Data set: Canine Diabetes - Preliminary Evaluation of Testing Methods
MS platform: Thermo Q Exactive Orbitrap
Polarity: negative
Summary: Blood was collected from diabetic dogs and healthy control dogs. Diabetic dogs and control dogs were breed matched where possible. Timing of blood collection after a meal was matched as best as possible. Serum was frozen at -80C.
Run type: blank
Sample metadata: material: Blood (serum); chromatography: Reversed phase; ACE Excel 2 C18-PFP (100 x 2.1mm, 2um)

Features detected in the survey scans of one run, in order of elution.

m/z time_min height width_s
431.220 12.12 5.4e4 2
90.981 12.12 3.4e4 9
197.963 12.14 1.2e5 61
90.933 12.15 7.8e4 2
169.123 12.15 6.4e4 3
196.025 12.16 9.1e4 63
84.951 12.16 3.3e4 78
129.976 12.17 2.6e5 63
377.158 12.17 7.5e4 2
355.176 12.17 3.8e4 2
207.139 12.18 2.8e5 3
146.966 12.20 2.3e5 62
243.196 12.20 9.1e4 2
121.944 12.20 6.6e4 62
307.155 12.22 4.8e4 2
82.954 12.24 8.4e4 106
119.947 12.24 1.9e5 62
283.191 12.24 3.4e4 2
167.932 12.25 4.9e4 62
435.296 12.25 5.2e4 2
215.165 12.27 3.1e4 3
287.223 12.27 6.7e4 2
94.925 12.28 4.8e4 68
136.895 12.30 1.0e5 72
345.147 12.30 3.6e4 2
355.176 12.31 3.6e4 3
90.933 12.32 8.5e4 11
343.212 12.32 7.3e4 2
209.155 12.33 3.6e4 2
435.296 12.33 3.0e5 2
425.268 12.33 9.8e4 2
90.933 12.34 9.1e4 6
307.155 12.34 3.1e4 3
138.067 12.38 3.2e4 7
322.886 12.38 3.3e4 101
94.980 12.40 3.3e4 71
239.129 12.41 3.3e4 2
287.223 12.41 6.8e4 2
309.171 12.42 2.3e5 5
277.181 12.42 8.7e4 2
90.980 12.43 3.2e4 30
271.191 12.48 9.3e4 2
169.834 12.48 3.1e4 20
315.254 12.51 7.4e4 2
251.132 12.52 1.7e5 7
437.240 12.53 1.6e5 3
785.474 12.53 1.7e5 2
492.180 12.53 3.6e4 2
488.238 12.54 8.8e4 4
524.278 12.57 4.6e4 3
167.932 12.59 3.9e4 33
307.116 12.60 9.0e4 2
500.278 12.61 1.2e5 3
195.139 12.61 6.3e4 2
324.106 12.61 3.5e4 2
255.196 12.61 4.9e4 3
476.278 12.61 3.1e4 3
121.944 12.63 5.7e4 54
300.067 12.64 7.4e4 3
290.038 12.64 5.1e4 3
146.966 12.64 1.9e5 51
197.963 12.64 9.6e4 28
271.064 12.64 4.7e4 3
319.070 12.64 3.5e4 3
90.933 12.64 9.6e4 14
257.049 12.65 6.9e4 2
286.051 12.65 6.0e4 2
276.022 12.66 5.2e4 2
215.165 12.66 4.3e4 3
379.174 12.68 5.0e4 2
93.007 12.68 9.6e4 136
368.976 12.71 2.2e5 7
205.840 12.71 3.8e4 60
145.931 12.71 3.7e4 54
346.974 12.71 4.1e4 6
197.118 12.71 3.1e4 2
92.025 12.72 1.5e5 3
239.129 12.72 1.1e5 3
413.970 12.72 3.9e4 7
90.933 12.73 9.5e4 8
144.943 12.74 3.3e4 77
171.947 12.75 3.2e4 37
500.278 12.75 7.6e4 2
441.106 12.76 5.5e4 2
393.101 12.76 1.7e5 2
422.104 12.76 4.7e4 2
193.159 12.76 3.3e4 2
378.154 12.76 3.1e4 2
329.152 12.76 1.3e5 2
351.134 12.76 8.0e4 2
429.151 12.76 7.8e4 2
423.134 12.76 4.7e4 2
588.330 12.76 4.7e4 4
412.075 12.76 3.9e4 2
383.242 12.78 7.4e4 2
149.047 12.78 3.2e4 5
140.047 12.78 3.1e4 2
349.055 12.79 4.2e4 2
144.943 12.79 3.3e4 2
564.331 12.79 3.3e4 4
100.927 12.79 3.2e4 1
396.000 12.79 4.7e4 3
91.022 12.79 3.3e4 1
359.084 12.79 3.1e4 2
413.003 12.80 3.5e4 2
183.139 12.80 3.7e4 2
100.927 12.82 3.5e4 2
132.057 12.82 5.1e4 2
335.051 12.84 4.3e4 2
112.999 12.85 1.4e5 2
121.905 12.85 1.2e5 77
165.894 12.86 1.9e5 84
238.072 12.86 3.4e4 3
171.932 12.86 3.2e4 70
164.897 12.87 6.8e4 66
89.024 12.87 1.2e5 84
213.880 12.88 5.5e4 59
177.903 12.88 3.9e4 52
249.149 12.88 7.3e4 2
214.051 12.88 5.2e4 2
92.025 12.89 1.7e5 12
120.908 12.90 5.1e4 54
112.999 12.90 1.5e5 2
101.941 12.91 5.1e4 84
229.181 12.91 4.6e4 4
249.113 12.93 1.5e5 2
263.165 12.93 1.3e5 3
90.933 12.93 1.0e5 9
373.212 12.94 4.9e4 2
383.241 12.95 3.1e5 2
285.207 12.95 8.6e4 2
415.179 12.95 3.9e4 2
90.980 12.95 3.6e4 15
451.229 12.95 4.5e4 2
351.231 12.96 1.5e5 2
118.924 12.96 1.1e5 53
130.936 12.98 4.1e4 76
90.933 12.98 9.9e4 2
295.155 12.99 3.0e5 2
90.981 13.00 3.1e4 9
92.025 13.01 1.8e5 4
88.988 13.01 4.2e4 4
243.196 13.01 4.1e4 2
223.909 13.02 3.2e4 39
112.999 13.02 1.5e5 2
161.903 13.02 3.1e4 35
174.926 13.05 6.8e4 114
240.911 13.05 3.7e4 122
116.963 13.05 4.5e4 9
117.060 13.05 3.1e4 2
313.238 13.09 8.3e4 3
116.895 13.09 4.5e4 14
92.007 13.10 2.0e5 6
90.933 13.11 9.5e4 4
333.135 13.11 4.8e4 7
116.962 13.11 4.7e4 15
271.228 13.12 3.5e4 6
116.895 13.13 5.4e4 5
297.153 13.13 2.7e5 23
90.980 13.13 3.4e4 3
361.163 13.13 7.5e4 2
339.182 13.14 3.5e4 4
92.007 13.15 2.2e5 234
117.920 13.15 4.1e4 31
298.156 13.16 4.5e4 12
90.933 13.16 9.5e4 3
224.093 13.17 2.5e5 3
371.243 13.17 3.8e4 2
117.061 13.18 3.4e4 1
266.103 13.19 1.0e5 2
99.925 13.19 2.5e5 48
116.895 13.21 5.6e4 4
149.047 13.21 3.2e4 3
90.980 13.21 3.1e4 15
277.181 13.23 2.4e5 2
377.106 13.23 4.6e4 2
345.168 13.23 3.1e4 2
406.109 13.23 3.1e4 2
90.933 13.24 1.1e5 6
246.886 13.24 7.3e4 87
148.052 13.24 4.4e4 4
107.036 13.24 1.8e5 4
122.036 13.24 6.9e4 3
91.030 13.24 6.4e4 24
133.052 13.24 4.0e4 5
347.199 13.25 4.1e4 3
117.920 13.26 4.6e4 1
163.062 13.26 7.4e4 2
239.068 13.26 5.4e4 3
132.057 13.26 4.9e4 3
138.067 13.26 3.1e4 1
313.238 13.27 1.1e5 3
271.228 13.27 7.9e4 2
121.052 13.28 3.7e4 13
82.954 13.30 5.4e4 48
150.890 13.33 3.5e4 42
90.981 13.33 3.3e4 13
271.064 13.33 1.1e5 2
300.067 13.33 6.6e4 3
290.038 13.34 5.2e4 2
117.920 13.34 4.7e4 3
117.061 13.36 3.3e4 2
116.895 13.37 7.2e4 15
271.228 13.37 3.9e4 2
116.894 13.38 5.8e4 8
321.174 13.39 3.1e4 8
205.966 13.40 3.1e4 2
189.931 13.41 2.1e5 193
299.223 13.42 4.2e4 2
92.025 13.43 2.0e5 33
118.924 13.43 7.9e4 2
108.020 13.43 3.1e4 3
299.919 13.44 5.3e4 112
96.969 13.45 1.4e5 5
145.942 13.46 1.3e5 182
179.903 13.46 3.3e4 84
82.971 13.47 5.4e4 91
116.964 13.48 6.7e4 13
271.228 13.49 3.6e4 3
112.999 13.49 1.6e5 9
117.060 13.50 6.2e4 2
309.174 13.51 1.5e5 8
116.795 13.51 4.6e4 3
99.925 13.51 2.7e5 17
96.969 13.52 1.2e5 1
116.895 13.52 7.8e4 9
90.980 13.52 3.4e4 9
269.131 13.53 1.4e5 43
345.132 13.53 1.1e5 2
221.155 13.56 3.1e4 2
149.047 13.57 3.5e4 6
122.036 13.57 6.3e4 6
157.052 13.57 5.0e4 4
140.887 13.57 3.6e4 97
257.919 13.58 3.6e4 113
112.999 13.59 1.4e5 4
123.056 13.59 3.3e4 6
107.036 13.59 2.1e5 7
117.060 13.60 5.6e4 2
116.796 13.61 5.0e4 2
118.923 13.61 6.3e4 3
96.969 13.61 1.3e5 11
187.942 13.61 1.0e5 124
229.009 13.62 4.5e4 2
271.228 13.62 3.7e4 3
116.961 13.63 8.9e4 6
133.052 13.63 4.9e4 1
205.966 13.63 5.9e4 1
125.036 13.63 3.5e4 1
112.999 13.64 1.3e5 2
353.200 13.65 8.0e4 8
312.172 13.67 7.3e4 26
259.036 13.67 4.9e4 3
256.098 13.68 6.4e4 2
119.924 13.68 4.2e4 40
99.925 13.69 2.7e5 11
313.238 13.69 6.4e4 3
116.799 13.71 4.1e4 2
397.226 13.72 4.1e4 8
90.980 13.72 3.1e4 16
117.062 13.72 5.7e4 1
232.932 13.73 6.0e4 120
116.795 13.75 6.7e4 5
193.933 13.76 4.0e4 73
145.052 13.76 1.3e5 4
107.044 13.76 8.3e4 5
163.062 13.76 7.5e4 3
148.052 13.76 6.7e4 1
132.057 13.76 5.5e4 5
119.025 13.76 4.1e4 3
149.047 13.76 3.7e4 3
161.047 13.76 3.4e4 1
171.067 13.76 3.4e4 4
108.020 13.76 3.4e4 3
112.999 13.77 1.4e5 22
719.535 13.77 4.1e4 48
271.228 13.77 4.1e4 3
117.060 13.77 8.7e4 2
222.077 13.78 7.1e4 2
116.798 13.78 5.7e4 1
92.025 13.79 1.9e5 14
117.063 13.79 3.4e4 3
94.980 13.80 3.5e4 33
285.243 13.81 3.1e4 2
108.020 13.84 3.4e4 1
362.875 13.84 8.8e4 133
123.056 13.85 3.4e4 2
149.047 13.85 3.4e4 3
131.036 13.87 1.2e5 2
148.052 13.87 5.8e4 2
203.939 13.87 3.6e4 2
159.067 13.87 3.4e4 2
138.067 13.87 3.2e4 2
186.079 13.87 3.1e4 1
510.127 13.89 4.3e4 28
387.097 13.89 3.2e4 2
423.074 13.89 3.2e4 2
433.103 13.89 3.1e4 3
166.040 13.89 5.0e4 2
313.238 13.89 4.9e4 2
243.196 13.90 3.8e4 2
211.046 13.90 3.6e4 2
167.037 13.90 3.8e4 2
487.023 13.90 3.3e4 3
116.795 13.91 3.7e4 4
297.243 13.91 3.6e4 2
233.155 13.92 3.2e4 3
117.061 13.93 6.8e4 2
116.798 13.93 5.3e4 1
271.228 13.96 5.0e4 2
102.933 13.97 1.9e5 94
122.036 13.97 6.9e4 6
133.052 13.97 5.2e4 7
123.056 13.97 4.3e4 5
257.131 13.97 3.9e4 2
267.160 13.97 3.4e4 2
171.067 13.97 3.2e4 6
108.020 13.98 4.0e4 1
138.067 13.98 3.8e4 2
104.025 13.98 3.6e4 1
150.067 13.98 3.3e4 1
130.936 13.99 3.8e4 5
90.933 13.99 1.1e5 86
116.896 14.01 1.2e5 14
291.160 14.01 7.6e4 4
121.052 14.01 5.4e4 3
128.929 14.03 4.6e4 47
83.930 14.03 3.2e4 19
116.795 14.04 7.6e4 3
137.898 14.04 4.9e4 96
205.966 14.04 5.9e4 4
117.061 14.05 8.3e4 3
116.798 14.05 5.6e4 4
112.999 14.10 1.1e5 2
247.170 14.12 7.0e4 2
221.903 14.12 3.0e4 2
299.259 14.13 1.1e5 3
83.930 14.13 3.4e4 4
116.962 14.14 1.2e5 15
116.795 14.14 6.9e4 1
117.061 14.14 6.7e4 4
116.798 14.15 3.8e4 4
361.205 14.15 1.6e5 3
150.067 14.15 3.5e4 2
142.041 14.15 3.2e4 4
120.996 14.16 9.4e4 3
90.981 14.16 3.4e4 26
116.895 14.16 1.3e5 11
239.059 14.16 3.6e4 20
290.854 14.17 5.6e4 108
116.962 14.18 1.3e5 3
112.999 14.18 1.2e5 5
271.228 14.18 7.3e4 3
291.160 14.19 4.0e4 5
794.539 14.19 3.3e4 2
205.966 14.19 7.0e4 3
172.063 14.19 3.2e4 4
113.035 14.19 3.2e4 4
125.900 14.19 3.2e4 5
130.936 14.20 3.5e4 8
121.052 14.21 6.3e4 4
171.067 14.21 4.3e4 2
149.047 14.21 4.0e4 3
150.067 14.21 3.6e4 2
145.052 14.21 1.9e5 3
131.036 14.21 1.6e5 3
136.051 14.21 1.4e5 2
163.062 14.21 9.4e4 5
157.052 14.21 8.9e4 3
148.052 14.21 8.7e4 2
118.041 14.21 8.4e4 2
107.025 14.21 7.6e4 2
90.009 14.21 6.7e4 2
138.067 14.21 5.8e4 3
108.020 14.21 5.8e4 2
123.056 14.21 5.1e4 3
104.025 14.21 4.9e4 1
159.067 14.21 4.7e4 2
82.029 14.21 4.7e4 2
95.025 14.21 4.7e4 2
147.067 14.21 4.3e4 1
140.047 14.21 3.8e4 2
125.036 14.21 3.7e4 1
175.062 14.21 3.6e4 3
119.025 14.21 3.6e4 10
111.020 14.21 3.6e4 3
186.078 14.21 3.4e4 1
172.063 14.21 3.4e4 1
162.067 14.21 3.4e4 1
161.047 14.21 3.3e4 1
121.040 14.21 3.3e4 1
184.063 14.21 3.3e4 1
158.047 14.21 3.2e4 1
120.020 14.21 3.1e4 1
116.795 14.22 4.3e4 2
116.895 14.22 1.3e5 5
90.980 14.22 3.3e4 4
83.930 14.24 3.6e4 10
299.259 14.25 2.5e5 2
212.911 14.26 1.4e5 156
